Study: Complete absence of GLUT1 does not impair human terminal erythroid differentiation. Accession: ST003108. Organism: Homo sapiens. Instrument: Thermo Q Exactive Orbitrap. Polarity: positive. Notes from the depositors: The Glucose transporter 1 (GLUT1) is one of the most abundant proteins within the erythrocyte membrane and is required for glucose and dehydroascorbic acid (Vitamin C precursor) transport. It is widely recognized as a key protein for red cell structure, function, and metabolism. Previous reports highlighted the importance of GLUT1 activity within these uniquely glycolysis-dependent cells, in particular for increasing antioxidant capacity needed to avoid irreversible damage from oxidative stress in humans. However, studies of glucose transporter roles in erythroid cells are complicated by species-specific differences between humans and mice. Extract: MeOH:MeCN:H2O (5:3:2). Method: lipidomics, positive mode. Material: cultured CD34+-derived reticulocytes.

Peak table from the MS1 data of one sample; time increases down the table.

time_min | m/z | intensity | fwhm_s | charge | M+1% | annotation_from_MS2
1.64 | 618.3995 | 3.0e6 | 4 | - | - |
1.64 | 528.3079 | 5.5e5 | 10 | 1 | 31 | LPE 22:5, C27H46NO7P [M+H]+
1.64 | 512.4156 | 3.4e5 | 7 | 1 | 30 |
1.64 | 267.1225 | 1.8e5 | 5 | - | - |
1.64 | 323.1850 | 1.8e5 | 5 | - | - |
1.64 | 548.3170 | 1.7e5 | 5 | - | - |
1.67 | 328.3208 | 7.7e5 | 5 | - | - |
1.67 | 284.3309 | 7.0e5 | 5 | 1 | 21 |
1.67 | 666.4332 | 2.4e5 | 7 | - | - |
1.67 | 650.4022 | 2.1e5 | 4 | - | - |
1.69 | 426.3572 | 1.3e6 | 4 | 1 | 28 | C25H48NO4+
1.69 | 299.3054 | 1.3e6 | 5 | 1 | 19 |
1.69 | 466.2925 | 7.3e5 | 5 | - | - | LPE 17:1, C22H44NO7P [M+H]+
1.69 | 256.2632 | 3.9e5 | 7 | - | - | C16H34NO+
1.69 | 546.3546 | 3.8e5 | 5 | 1 | 38 |
1.69 | 282.2789 | 3.0e5 | 10 | 1 | 17 |
1.69 | 468.3893 | 2.9e5 | 7 | 1 | 28 |
1.69 | 277.1754 | 2.8e5 | 141 | 1 | 14 |
1.71 | 496.3392 | 2.0e7 | 5 | 1 | 26 |
1.71 | 326.3777 | 6.5e6 | 5 | 1 | 25 |
1.71 | 402.3573 | 1.0e6 | 5 | - | - |
1.71 | 518.3212 | 9.3e5 | 5 | 1 | 27 | LPC 16:0, C24H50NO7P [M+Na]+
1.71 | 594.3760 | 8.2e5 | 5 | - | - |
1.71 | 424.3628 | 2.7e5 | 5 | 1 | 19 |
1.71 | 534.2953 | 2.5e5 | 5 | - | - |
1.71 | 680.3761 | 1.6e5 | 8 | - | - |
1.73 | 538.3144 | 2.1e5 | 7 | - | - |
1.73 | 678.4330 | 1.9e5 | 8 | 1 | 40 |
1.75 | 454.2925 | 2.3e6 | 5 | 1 | 23 | LPE 16:0, C21H44NO7P [M+H]+
1.75 | 624.3500 | 1.4e6 | 4 | 1 | 32 |
1.75 | 526.3140 | 1.4e6 | 5 | 1 | 27 |
1.75 | 583.3236 | 1.2e6 | 5 | - | - |
1.75 | 552.3293 | 7.2e5 | 5 | - | - | C26H51NO9P+
1.75 | 601.3342 | 6.4e5 | 5 | 1 | 29 |
1.75 | 610.3345 | 4.5e5 | 5 | - | - |
1.75 | 341.3047 | 4.4e5 | 5 | 1 | 20 | C21H41O3+
1.75 | 342.3365 | 2.8e5 | 4 | - | - | C21H44NO2+
1.77 | 522.3552 | 5.6e6 | 5 | 1 | 29 | C26H53NO7P+
1.77 | 475.2969 | 2.5e6 | 5 | - | - |
1.77 | 330.3363 | 2.0e6 | 4 | 1 | 21 |
1.77 | 533.3499 | 1.2e6 | 5 | - | - |
1.77 | 544.3371 | 2.1e5 | 5 | 1 | 31 |
1.80 | 636.4229 | 4.7e5 | 5 | 1 | 33 |
1.80 | 346.3314 | 3.9e5 | 5 | - | - | C20H44NO3+
1.80 | 652.3818 | 2.9e5 | 9 | 1 | 31 |
1.80 | 572.3710 | 2.0e5 | 7 | - | - | LPC 22:4, C30H54NO7P [M+H]+
1.80 | 526.4310 | 1.8e5 | 12 | 1 | 27 |
1.80 | 256.2996 | 1.8e5 | 5 | - | - |
1.80 | 251.0465 | 1.7e5 | 9 | - | - |
1.82 | 530.3239 | 1.7e6 | 7 | 1 | 30 | LPE 22:4, C27H48NO7P [M+H]+
1.82 | 747.4780 | 1.4e6 | 5 | 1 | 43 |
1.82 | 360.3621 | 1.2e6 | 5 | 1 | 27 |
1.82 | 480.3083 | 1.0e6 | 7 | 1 | 26 | LPE 18:1, C23H46NO7P [M+H]+
1.82 | 706.4513 | 9.9e5 | 5 | 1 | 43 |
1.82 | 428.3731 | 4.3e5 | 7 | 1 | 30 |
1.82 | 480.3445 | 3.8e5 | 7 | 1 | 28 |
1.82 | 580.3607 | 2.6e5 | 12 | - | - |
1.82 | 578.3448 | 2.2e5 | 5 | - | - |
1.84 | 650.4385 | 2.0e6 | 4 | 1 | 36 |
1.84 | 510.3553 | 1.7e6 | 8 | 1 | 29 |
1.84 | 482.3603 | 9.4e5 | 5 | - | - | C24H53NO6P+
1.84 | 463.1303 | 2.5e5 | 5 | - | - |
1.84 | 297.0823 | 2.2e5 | 5 | - | - |
1.84 | 482.4049 | 2.1e5 | 12 | 1 | 26 |
1.84 | 223.0635 | 1.9e5 | 5 | - | - |
1.84 | 583.3767 | 1.9e5 | 7 | 2 | 56 |
1.86 | 690.4568 | 2.2e6 | 5 | 1 | 43 |
1.86 | 731.4835 | 5.1e5 | 5 | 1 | 48 |
1.86 | 259.1691 | 4.2e5 | 7 | 1 | 21 | C17H23O2+
1.86 | 438.3787 | 2.1e5 | 10 | 1 | 23 |
1.86 | 655.4199 | 2.1e5 | 5 | - | - |
1.88 | 508.3762 | 1.3e6 | 4 | - | - |
1.88 | 438.2977 | 6.5e5 | 5 | - | - |
1.88 | 680.4488 | 2.2e5 | 8 | - | - |
1.88 | 506.3608 | 1.7e5 | 5 | - | - |
1.91 | 371.1010 | 3.2e5 | 9 | 1 | 25 |
1.91 | 608.3921 | 2.6e5 | 5 | 1 | 31 |
1.91 | 628.4988 | 2.3e5 | 5 | - | - |
1.91 | 543.3429 | 1.8e5 | 7 | - | - |
1.93 | 428.3732 | 1.6e6 | 5 | 1 | 28 |
1.93 | 584.4728 | 2.8e5 | 5 | 1 | 30 |
1.95 | 464.3134 | 9.1e5 | 5 | 1 | 25 | C23H47NO6P+
1.95 | 270.3153 | 4.8e5 | 5 | 1 | 21 |
1.95 | 540.4468 | 2.9e5 | 5 | 1 | 27 |
1.97 | 286.3102 | 3.6e5 | 5 | - | - |
1.99 | 524.3703 | 8.5e7 | 4 | 1 | 30 | C26H55NO7P+
1.99 | 546.3521 | 3.7e6 | 4 | 1 | 30 |
1.99 | 582.4232 | 1.9e6 | 4 | - | - |
1.99 | 562.3262 | 1.1e6 | 4 | - | - |
1.99 | 747.4851 | 6.8e5 | 4 | - | - |
1.99 | 430.3887 | 6.6e5 | 5 | - | - |
1.99 | 622.4070 | 4.0e5 | 5 | - | - |
1.99 | 496.4203 | 3.0e5 | 6 | 1 | 24 |
1.99 | 184.0729 | 2.2e5 | 8 | - | - |
1.99 | 532.3395 | 2.0e5 | 6 | 1 | 43 | LPE 22:3, C27H50NO7P [M+H]+
1.99 | 566.3810 | 1.8e5 | 5 | - | - |
1.99 | 631.3298 | 1.8e5 | 4 | - | - |
1.99 | 788.5101 | 1.6e5 | 4 | - | - |
2.01 | 259.1688 | 5.4e5 | 5 | - | - |
2.01 | 690.4703 | 2.7e5 | 6 | - | - |
2.01 | 452.3942 | 2.6e5 | 6 | 1 | 24 |
2.03 | 674.4614 | 3.3e7 | 4 | 1 | 44 |
2.03 | 482.3236 | 2.9e6 | 4 | 1 | 26 |
2.03 | 679.4167 | 2.3e6 | 4 | - | - |
2.03 | 808.5679 | 2.0e6 | 5 | 1 | 49 |
2.03 | 256.2631 | 1.5e6 | 9 | 1 | 17 |
2.03 | 267.1222 | 1.4e6 | 4 | - | - |
2.03 | 323.1847 | 1.3e6 | 4 | - | - |
2.03 | 545.3102 | 1.2e6 | 4 | - | - |
2.03 | 580.3602 | 9.6e5 | 5 | - | - | C28H55NO9P+
2.03 | 713.4721 | 2.0e5 | 5 | - | - |
2.03 | 550.3863 | 1.9e5 | 6 | - | - |
2.06 | 715.4878 | 1.3e7 | 5 | 1 | 46 |
2.06 | 695.3906 | 2.3e6 | 5 | - | - |
2.06 | 354.3362 | 5.2e5 | 6 | 1 | 22 | C22H44NO2+
2.06 | 336.3257 | 3.8e5 | 6 | 1 | 22 |
2.06 | 664.4541 | 3.1e5 | 6 | 1 | 39 |
2.06 | 806.5523 | 1.8e5 | 8 | 1 | 57 |
2.06 | 413.3252 | 1.7e5 | 5 | - | - |
2.08 | 412.3892 | 1.5e6 | 6 | 1 | 26 |
2.08 | 714.4779 | 1.9e5 | 8 | - | - |
2.08 | 431.0679 | 1.7e5 | 8 | - | - |
2.10 | 358.3677 | 1.6e6 | 4 | 1 | 23 |
2.10 | 371.1011 | 8.1e5 | 5 | 1 | 27 |
2.10 | 554.1757 | 7.8e5 | 5 | - | - |
2.10 | 678.4699 | 6.7e5 | 8 | 1 | 41 |
2.10 | 282.2790 | 4.7e5 | 4 | - | - | C18H36NO+
2.10 | 374.3627 | 4.7e5 | 4 | - | - |
2.10 | 430.2710 | 3.9e5 | 5 | 1 | 27 |
2.10 | 508.3762 | 2.8e5 | 4 | - | - |
2.10 | 429.2731 | 2.4e5 | 5 | - | - |
2.10 | 488.3240 | 2.2e5 | 5 | - | - |
2.10 | 519.3431 | 1.8e5 | 7 | - | - |
2.10 | 353.2662 | 1.7e5 | 4 | - | - |
2.12 | 538.3866 | 3.7e5 | 7 | - | - | LPC 19:0, C27H56NO7P [M+H]+
2.12 | 788.5425 | 3.5e5 | 10 | 1 | 41 |
2.16 | 466.3291 | 2.2e6 | 5 | - | - | C23H48NO6P [M+H]+
2.16 | 692.4856 | 2.2e5 | 5 | - | - |
2.21 | 878.6105 | 2.7e5 | 8 | 1 | 52 |
2.21 | 832.5684 | 1.6e5 | 12 | 1 | 46 |
2.23 | 836.6000 | 3.0e6 | 5 | 1 | 51 |
2.23 | 594.4127 | 7.9e5 | 5 | 1 | 31 |
2.23 | 760.5478 | 1.6e5 | 8 | 1 | 47 |
2.25 | 578.3818 | 5.1e5 | 8 | - | - |
2.25 | 858.5836 | 3.1e5 | 8 | - | - |
2.25 | 552.4022 | 3.0e5 | 5 | - | - | LPC 20:0, C28H58NO7P [M+H]+
2.25 | 363.2527 | 2.3e5 | 8 | 1 | 24 |
2.25 | 399.3256 | 1.8e5 | 8 | 1 | 27 |
2.27 | 444.3794 | 7.9e5 | 5 | 1 | 26 |
2.27 | 834.5840 | 2.8e5 | 18 | 1 | 47 |
2.27 | 228.1958 | 2.4e5 | 5 | - | - |
2.27 | 608.4282 | 2.1e5 | 5 | - | - |
2.27 | 463.3778 | 1.6e5 | 5 | - | - |
2.30 | 790.5580 | 2.4e6 | 7 | 1 | 48 |
2.30 | 812.5411 | 1.6e5 | 9 | - | - |
2.32 | 284.2946 | 1.8e6 | 5 | 1 | 18 |
2.32 | 628.1942 | 8.3e5 | 5 | 1 | 59 |
2.34 | 401.3410 | 1.4e7 | 4 | 1 | 30 | C27H45O2+
2.34 | 367.3357 | 3.3e6 | 5 | 1 | 29 |
2.34 | 788.5425 | 9.4e5 | 7 | 1 | 46 |
2.34 | 385.3461 | 8.3e5 | 5 | 1 | 30 |
2.34 | 423.3226 | 6.8e5 | 4 | - | - |
2.34 | 1023.6503 | 2.9e5 | 4 | 1 | 60 |
2.36 | 381.2973 | 3.5e5 | 4 | - | - |
2.36 | 310.3102 | 2.6e5 | 5 | - | - |
2.36 | 519.3430 | 2.6e5 | 5 | 1 | 32 |
2.38 | 622.4436 | 8.8e5 | 5 | - | - | PC 24:0, C32H64NO8P [M+H]+
2.38 | 860.5991 | 3.8e5 | 12 | 1 | 45 |
2.38 | 804.5738 | 3.5e5 | 10 | 1 | 45 |
2.40 | 814.5574 | 2.5e5 | 10 | 1 | 54 |
2.43 | 492.4041 | 3.8e5 | 6 | 1 | 34 |
2.43 | 648.4588 | 2.9e5 | 6 | 1 | 38 | PC 26:1, C34H66NO8P [M+H]+
2.43 | 826.5212 | 1.9e5 | 5 | - | - |
2.43 | 399.3253 | 1.8e5 | 5 | - | - |
2.43 | 336.3255 | 1.8e5 | 5 | - | - |
2.45 | 391.2835 | 3.6e7 | 5 | 1 | 27 |
2.45 | 449.3367 | 8.8e6 | 5 | 1 | 29 |
2.45 | 149.0231 | 7.5e6 | 4 | 1 | 9 |
2.45 | 413.2655 | 4.8e6 | 5 | 1 | 26 |
2.45 | 279.1586 | 3.6e6 | 5 | 1 | 16 |
2.45 | 209.0805 | 3.2e6 | 5 | 1 | 12 |
2.45 | 191.0699 | 3.2e6 | 5 | 1 | 11 | C11H11O3+
2.45 | 429.2395 | 1.8e6 | 5 | 1 | 27 |
2.45 | 478.3884 | 1.8e6 | 5 | 1 | 30 | C29H52NO4+
2.45 | 167.0336 | 1.7e6 | 5 | 1 | 9 |
2.45 | 436.3414 | 7.5e5 | 5 | 1 | 29 |
2.45 | 251.1274 | 4.2e5 | 6 | 1 | 15 | C14H19O4+
2.45 | 261.1481 | 3.1e5 | 5 | - | - | C16H21O3+
2.45 | 770.5314 | 3.0e5 | 5 | 1 | 34 |
2.45 | 403.3575 | 2.4e5 | 8 | - | - |
2.45 | 810.5268 | 2.3e5 | 9 | 1 | 45 |
2.45 | 463.3772 | 2.2e5 | 5 | - | - |
2.45 | 802.5570 | 2.1e5 | 10 | - | - |
2.45 | 744.5518 | 2.1e5 | 8 | 1 | 54 |
2.45 | 464.3717 | 1.8e5 | 4 | - | - |
2.45 | 859.5873 | 1.7e5 | 10 | - | - |
2.45 | 758.5313 | 1.6e5 | 10 | 1 | 53 |
2.47 | 818.5886 | 7.5e6 | 6 | 1 | 49 |
2.47 | 371.3151 | 3.6e6 | 5 | 1 | 23 | Di(2-ethylhexyl) adipate, C22H42O4 [M+H]+
2.47 | 774.5625 | 3.0e6 | 8 | 1 | 46 |
2.47 | 383.3303 | 2.1e6 | 5 | 1 | 31 |
2.47 | 367.3356 | 8.1e5 | 10 | 1 | 31 |
2.47 | 756.5523 | 4.7e5 | 8 | 1 | 46 | PC 34:3, C42H78NO8P [M+H]+
2.47 | 840.5715 | 4.6e5 | 6 | 1 | 50 |
2.47 | 259.1900 | 3.5e5 | 4 | - | - |
2.47 | 388.3417 | 2.9e5 | 4 | - | - |
2.47 | 606.4485 | 2.9e5 | 5 | - | - | LPC 24:1, C32H64NO7P [M+H]+
2.47 | 429.3684 | 2.9e5 | 5 | - | - |
2.47 | 966.6281 | 2.6e5 | 6 | 1 | 61 |
2.47 | 885.5470 | 1.9e5 | 8 | - | - |
2.47 | 409.2708 | 1.9e5 | 4 | - | - |
2.49 | 772.5472 | 2.1e6 | 8 | 1 | 47 |
2.49 | 816.5732 | 1.2e6 | 8 | 1 | 51 |
2.49 | 702.2123 | 1.1e6 | 4 | 1 | 61 |
2.49 | 950.6336 | 1.0e6 | 5 | 1 | 64 |
2.49 | 636.4589 | 8.4e5 | 5 | 1 | 35 | PC 25:0, C33H66NO8P [M+H]+
2.49 | 1007.6546 | 6.4e5 | 5 | 1 | 65 |
2.49 | 312.3256 | 5.6e5 | 5 | 1 | 21 | C20H42NO+
2.49 | 368.4247 | 3.0e5 | 6 | 1 | 27 |
2.49 | 259.1690 | 2.0e5 | 5 | - | - |
2.51 | 991.6602 | 4.6e5 | 6 | 1 | 63 |
2.51 | 796.5461 | 3.2e5 | 8 | 1 | 46 |
2.51 | 742.5364 | 2.0e5 | 8 | 1 | 47 |
2.56 | 650.4746 | 2.3e6 | 4 | 1 | 38 | C34H69NO8P+
2.56 | 758.5674 | 2.3e5 | 9 | 1 | 46 | PC 34:2, C42H80NO8P [M+H]+
2.56 | 844.6043 | 1.9e5 | 12 | 1 | 53 |
2.58 | 338.3413 | 7.4e6 | 5 | 1 | 24 |
2.58 | 832.5108 | 9.0e5 | 4 | 1 | 53 | C46H75NO10P+
2.58 | 777.5808 | 2.5e5 | 9 | 1 | 28 |
2.58 | 396.3944 | 2.3e5 | 5 | - | - |
2.58 | 788.5778 | 1.8e5 | 9 | 1 | 46 |
2.62 | 419.3150 | 9.8e5 | 8 | 1 | 29 | C26H43O4+
2.62 | 798.5628 | 8.7e5 | 9 | 1 | 50 | C44H81NO9P+
2.62 | 477.3684 | 3.5e5 | 8 | 1 | 33 |
2.62 | 838.5582 | 3.2e5 | 5 | 1 | 50 |
2.62 | 784.5833 | 2.7e5 | 9 | 1 | 43 |
2.62 | 862.5585 | 2.1e5 | 5 | 1 | 59 |
2.62 | 337.2733 | 2.1e5 | 9 | 1 | 22 |
2.62 | 808.5122 | 1.9e5 | 9 | 1 | 47 |
2.62 | 782.5683 | 1.7e5 | 9 | 1 | 42 |
2.62 | 822.5630 | 1.6e5 | 13 | 1 | 54 |
2.64 | 934.6384 | 1.1e7 | 4 | 1 | 62 |
2.64 | 975.6648 | 6.5e6 | 4 | 1 | 66 |
2.64 | 817.2573 | 1.9e6 | 4 | - | - |
2.64 | 802.5939 | 1.3e6 | 7 | 1 | 46 | C44H85NO9P+
2.64 | 800.5780 | 9.6e5 | 14 | 1 | 49 |
2.64 | 776.2308 | 9.2e5 | 4 | - | - |
2.64 | 738.5055 | 2.9e5 | 9 | 1 | 49 |
2.64 | 858.5265 | 2.8e5 | 5 | 1 | 70 |
2.64 | 824.5781 | 2.4e5 | 12 | 1 | 45 |
2.64 | 764.5203 | 1.7e5 | 9 | 1 | 57 |
2.64 | 369.3514 | 1.6e5 | 8 | - | - |
2.66 | 834.5260 | 3.6e5 | 7 | - | - |
2.66 | 722.5105 | 2.9e5 | 9 | 1 | 38 |
2.66 | 864.5732 | 2.7e5 | 5 | 1 | 48 |
2.66 | 748.5256 | 2.3e5 | 10 | 1 | 51 |
2.66 | 387.2890 | 2.0e5 | 9 | 1 | 27 |
2.66 | 840.5740 | 1.9e5 | 8 | - | - |
2.66 | 339.2890 | 1.8e5 | 10 | 1 | 22 |
2.69 | 675.5426 | 8.5e6 | 4 | 1 | 42 |
2.69 | 860.5419 | 4.4e5 | 4 | 1 | 54 | C48H79NO10P+
2.69 | 433.3308 | 2.8e5 | 5 | 1 | 27 |
2.69 | 832.5096 | 2.3e5 | 7 | - | - |
2.69 | 625.5182 | 2.0e5 | 5 | - | - |
2.71 | 810.5266 | 2.7e6 | 5 | 1 | 49 | PS 38:5, C44H76NO10P [M+H]+
2.71 | 890.5883 | 1.6e5 | 7 | 1 | 49 |
2.73 | 701.5581 | 1.1e7 | 4 | 1 | 44 | SM 34:2;O2, C39H77N2O6P [M+H]+
2.73 | 798.5270 | 4.4e5 | 5 | - | - |
2.73 | 842.5800 | 3.5e5 | 5 | - | - |
2.73 | 806.5549 | 2.2e5 | 5 | 1 | 51 |
2.75 | 429.3723 | 2.6e6 | 4 | - | - | C29H49O2+
2.75 | 778.5368 | 7.2e5 | 5 | 1 | 50 | PC 36:6, C44H76NO8P [M+H]+
2.75 | 826.5942 | 3.1e5 | 12 | 1 | 54 |
2.75 | 728.5217 | 2.3e5 | 5 | 1 | 44 |
2.77 | 754.5368 | 3.0e6 | 5 | 1 | 47 |
2.77 | 689.5582 | 2.8e6 | 4 | - | - |
2.77 | 836.5421 | 1.9e6 | 5 | 1 | 50 |
2.77 | 447.3463 | 5.4e5 | 6 | 1 | 33 |
2.77 | 862.5575 | 4.7e5 | 5 | 1 | 56 |
2.77 | 858.5230 | 1.7e5 | 5 | - | - |
2.80 | 812.5423 | 1.6e7 | 4 | 1 | 50 |
2.80 | 132.1382 | 2.5e6 | 74 | - | - |
2.80 | 730.5370 | 2.2e6 | 8 | 1 | 44 |
2.80 | 834.5242 | 1.2e6 | 4 | 1 | 48 |
2.80 | 627.5339 | 1.1e6 | 5 | 1 | 46 |
2.80 | 1283.8278 | 5.4e5 | 5 | 1 | 83 |
2.80 | 737.4985 | 4.8e5 | 6 | - | - |
2.80 | 736.4899 | 4.6e5 | 5 | - | - |
2.80 | 505.3995 | 4.5e5 | 8 | 1 | 30 |
2.80 | 788.5905 | 3.1e5 | 13 | 1 | 52 |
2.80 | 888.5709 | 1.9e5 | 8 | - | - |
2.80 | 887.5620 | 1.6e5 | 6 | - | - |
2.82 | 830.5671 | 1.1e6 | 5 | 1 | 60 |
2.82 | 713.4942 | 3.1e5 | 6 | - | - |
2.82 | 826.5575 | 2.3e5 | 4 | - | - |
2.84 | 780.5521 | 5.7e6 | 6 | 1 | 49 |
2.84 | 462.1457 | 2.7e6 | 5 | 1 | 37 |
2.84 | 445.1192 | 1.9e6 | 5 | 1 | 36 |
2.84 | 838.5571 | 1.9e6 | 8 | 1 | 49 |
2.84 | 838.6045 | 1.0e6 | 5 | 1 | 55 |
2.84 | 864.5732 | 4.5e5 | 5 | 1 | 55 |
2.84 | 860.5389 | 1.6e5 | 6 | - | - |
2.86 | 703.5734 | 2.6e7 | 5 | 1 | 45 |
2.86 | 756.5522 | 5.3e6 | 6 | 1 | 45 | PC 34:3, C42H78NO8P [M+H]+
2.86 | 788.5203 | 2.4e6 | 4 | 1 | 48 |
2.86 | 738.5053 | 1.7e6 | 5 | 1 | 42 |
2.86 | 768.5522 | 1.5e6 | 5 | 1 | 52 |
2.86 | 725.5553 | 1.4e6 | 5 | - | - |
2.86 | 744.5522 | 1.4e6 | 5 | 1 | 46 | C41H79NO8P+
2.86 | 814.6048 | 7.9e5 | 6 | 1 | 56 |
2.86 | 383.3300 | 4.6e5 | 4 | 1 | 28 |
2.86 | 764.5889 | 4.6e5 | 4 | - | - |
2.86 | 1271.8269 | 2.7e5 | 4 | 1 | 77 |
2.88 | 732.5519 | 1.6e7 | 4 | 1 | 44 |
2.88 | 806.5671 | 1.5e7 | 5 | 1 | 50 |
2.88 | 729.5888 | 4.7e6 | 4 | 1 | 44 | SM 36:2;O2, C41H81N2O6P [M+H]+
2.88 | 864.6201 | 4.5e6 | 5 | 1 | 51 |
2.88 | 790.6049 | 4.2e6 | 4 | - | - |
2.88 | 1251.8368 | 1.6e6 | 4 | 1 | 75 |
2.88 | 754.5339 | 8.5e5 | 5 | 1 | 44 |
2.88 | 828.5493 | 8.2e5 | 5 | - | - |
2.88 | 890.6354 | 7.7e5 | 5 | 1 | 57 |
2.88 | 794.5658 | 6.5e5 | 5 | - | - | C45H81NO8P+
2.88 | 856.5822 | 5.4e5 | 6 | 1 | 60 |
2.88 | 714.5044 | 3.4e5 | 6 | 1 | 45 |
2.88 | 862.5534 | 3.3e5 | 5 | - | - |
2.88 | 519.3426 | 3.3e5 | 11 | 1 | 35 |
2.88 | 770.5089 | 2.6e5 | 5 | - | - |
2.88 | 786.5029 | 2.5e5 | 8 | - | - |
2.88 | 852.6190 | 1.9e5 | 6 | - | - |
2.88 | 890.5873 | 1.7e5 | 4 | - | - |
2.90 | 840.6196 | 3.6e7 | 4 | 1 | 54 |
2.90 | 804.5487 | 7.0e6 | 4 | 1 | 49 | C44H80NO8P [M+Na]+
2.90 | 832.5824 | 2.5e6 | 6 | 1 | 52 |
2.90 | 1210.8095 | 2.1e6 | 4 | 1 | 85 |
2.90 | 820.5225 | 1.7e6 | 4 | 1 | 51 | C42H81KNNaO8P+
2.90 | 1267.8317 | 7.9e5 | 5 | 1 | 70 |
2.90 | 770.5658 | 6.4e5 | 6 | 1 | 52 |
2.90 | 1226.8049 | 5.5e5 | 5 | 1 | 72 |
2.90 | 369.3507 | 2.3e5 | 5 | - | - |
2.92 | 782.5667 | 1.9e8 | 4 | 1 | 49 |
2.92 | 758.5672 | 1.6e8 | 5 | 1 | 47 |
2.92 | 816.6197 | 1.7e7 | 5 | 1 | 48 |
2.92 | 764.5207 | 3.3e6 | 6 | 1 | 44 | C43H75NO8P+
2.92 | 184.0729 | 1.6e6 | 11 | - | - |
2.92 | 796.5230 | 1.3e6 | 4 | 1 | 46 |
2.92 | 858.5977 | 8.8e5 | 5 | 1 | 54 | PC 42:8, C50H84NO8P [M+H]+
2.92 | 720.5516 | 8.4e5 | 5 | - | - | PC 31:0, C39H78NO8P [M+H]+
2.92 | 814.5338 | 5.4e5 | 4 | 1 | 44 |
2.94 | 740.5206 | 3.6e7 | 4 | 1 | 46 | PE 36:4, C41H74NO8P [M+H]+
2.94 | 808.5822 | 2.8e7 | 5 | 1 | 51 |
2.94 | 746.5674 | 3.6e6 | 5 | 1 | 43 |
2.94 | 866.6351 | 3.4e6 | 5 | 1 | 53 |
2.94 | 762.5028 | 1.5e6 | 4 | 1 | 42 | C41H74NNaO8P+
2.94 | 790.5348 | 1.5e6 | 6 | 1 | 50 |
2.94 | 830.5649 | 8.0e5 | 5 | 1 | 55 |
2.94 | 690.5046 | 4.5e5 | 5 | - | - | PE 32:1, C37H72NO8P [M+H]+
2.94 | 722.5101 | 3.0e5 | 5 | - | - |
2.94 | 846.5375 | 2.6e5 | 6 | - | - |
2.94 | 1208.7937 | 2.3e5 | 6 | 1 | 92 |
2.94 | 820.5800 | 1.6e5 | 5 | - | - |
2.96 | 766.5361 | 1.6e7 | 4 | 1 | 47 |
2.96 | 842.6320 | 6.5e6 | 8 | 1 | 52 |
2.96 | 796.5818 | 4.5e6 | 8 | 1 | 48 |
2.96 | 834.5978 | 2.8e6 | 8 | 1 | 56 | PC 40:6, C48H84NO8P [M+H]+
2.96 | 716.5210 | 1.6e6 | 5 | - | - | C39H75NO8P+
2.96 | 788.5175 | 8.6e5 | 5 | - | - |
2.96 | 816.5519 | 4.7e5 | 5 | 1 | 42 |
2.96 | 892.6503 | 4.0e5 | 6 | 1 | 55 |
2.96 | 824.5875 | 2.1e5 | 6 | - | - |
2.99 | 536.1642 | 2.1e7 | 4 | 1 | 50 |
2.99 | 768.5875 | 2.1e7 | 4 | 1 | 48 |
2.99 | 734.5676 | 1.5e7 | 5 | 1 | 44 |
2.99 | 792.5875 | 1.1e7 | 6 | 1 | 50 | PC O-38:6, C46H82NO7P [M+H]+
2.99 | 766.5722 | 5.4e6 | 5 | 1 | 47 |
2.99 | 818.6019 | 3.4e6 | 6 | 1 | 52 |
2.99 | 772.5824 | 2.4e6 | 5 | 1 | 46 |
2.99 | 742.5724 | 1.7e6 | 5 | 1 | 46 |
2.99 | 748.5258 | 1.4e6 | 6 | 1 | 45 |
2.99 | 850.6404 | 1.3e6 | 5 | 1 | 57 |
2.99 | 731.6042 | 9.1e5 | 5 | - | - | SM 36:1;O2, C41H83N2O6P [M+H]+
2.99 | 790.5711 | 8.8e5 | 8 | 1 | 48 |
2.99 | 860.6132 | 8.6e5 | 5 | 1 | 51 |
2.99 | 540.1588 | 7.2e5 | 4 | - | - |
2.99 | 824.6248 | 6.1e5 | 5 | - | - |
2.99 | 756.5497 | 6.0e5 | 5 | 1 | 42 |
2.99 | 876.6560 | 5.0e5 | 5 | 1 | 48 |
2.99 | 814.5691 | 4.6e5 | 5 | - | - |
2.99 | 822.5957 | 4.1e5 | 4 | - | - |
3.01 | 760.5829 | 1.9e8 | 5 | 1 | 47 | C42H82NO8P [M+H]+
3.01 | 794.6030 | 6.4e7 | 4 | 1 | 49 |
3.01 | 818.6356 | 1.8e7 | 6 | 1 | 50 |
3.01 | 852.6560 | 6.8e6 | 4 | 1 | 55 |
3.01 | 724.5256 | 6.7e6 | 4 | 1 | 44 |
3.01 | 744.5879 | 3.0e6 | 5 | - | - |
3.01 | 792.5513 | 2.0e6 | 5 | 1 | 51 |
3.01 | 816.5858 | 1.9e6 | 5 | 1 | 56 |
3.01 | 798.5385 | 1.5e6 | 4 | 1 | 51 |
3.01 | 774.5412 | 1.5e6 | 5 | 1 | 53 | C45H77NO7P+
3.01 | 754.5355 | 7.1e5 | 5 | 1 | 49 |
